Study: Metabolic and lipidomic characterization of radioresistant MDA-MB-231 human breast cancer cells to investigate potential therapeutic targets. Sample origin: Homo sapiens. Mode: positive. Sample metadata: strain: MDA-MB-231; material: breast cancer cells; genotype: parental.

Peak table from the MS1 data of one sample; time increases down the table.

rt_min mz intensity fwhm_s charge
0.49 616.4 1.8e4 3 -
0.49 616.7 1.7e4 1 -
0.49 745.4 1.7e4 1 -
0.49 832.9 2.8e4 10 -
0.49 704.9 1.9e4 2 -
0.49 657.1 1.7e4 2 -
0.49 703.5 2.5e4 7 -
0.49 758.0 2.5e4 5 -
0.49 640.6 1.8e4 3 -
0.49 671.0 1.7e4 2 -
0.50 804.8 3.2e4 2 -
0.50 1035.5 2.6e4 5 -
0.50 504.6 2.4e4 2 -
0.50 641.1 2.4e4 6 -
0.50 577.8 2.0e4 2 -
0.50 809.7 2.0e4 4 -
0.50 813.9 1.9e4 2 -
0.50 671.3 1.9e4 7 -
0.50 1039.0 1.8e4 1 -
0.50 796.1 1.8e4 1 -
0.50 824.4 1.8e4 5 -
0.50 641.9 1.7e4 8 -
0.50 480.6 1.7e4 8 -
0.50 615.2 2.6e4 3 -
0.50 1168.4 2.2e4 5 1
0.50 748.4 2.1e4 3 -
0.50 799.4 2.1e4 2 -
0.50 596.7 2.1e4 2 -
0.50 683.9 2.0e4 7 -
0.50 769.4 2.0e4 7 -
0.50 1055.3 1.8e4 4 -
0.50 704.6 3.0e4 3 -
0.50 706.6 2.4e4 9 -
0.50 719.4 2.2e4 5 -
0.50 826.2 2.1e4 3 -
0.50 779.3 1.8e4 1 -
0.50 834.5 2.6e4 7 -
0.50 677.8 2.1e4 2 -
0.50 797.8 1.9e4 6 -
0.50 686.0 1.8e4 7 -
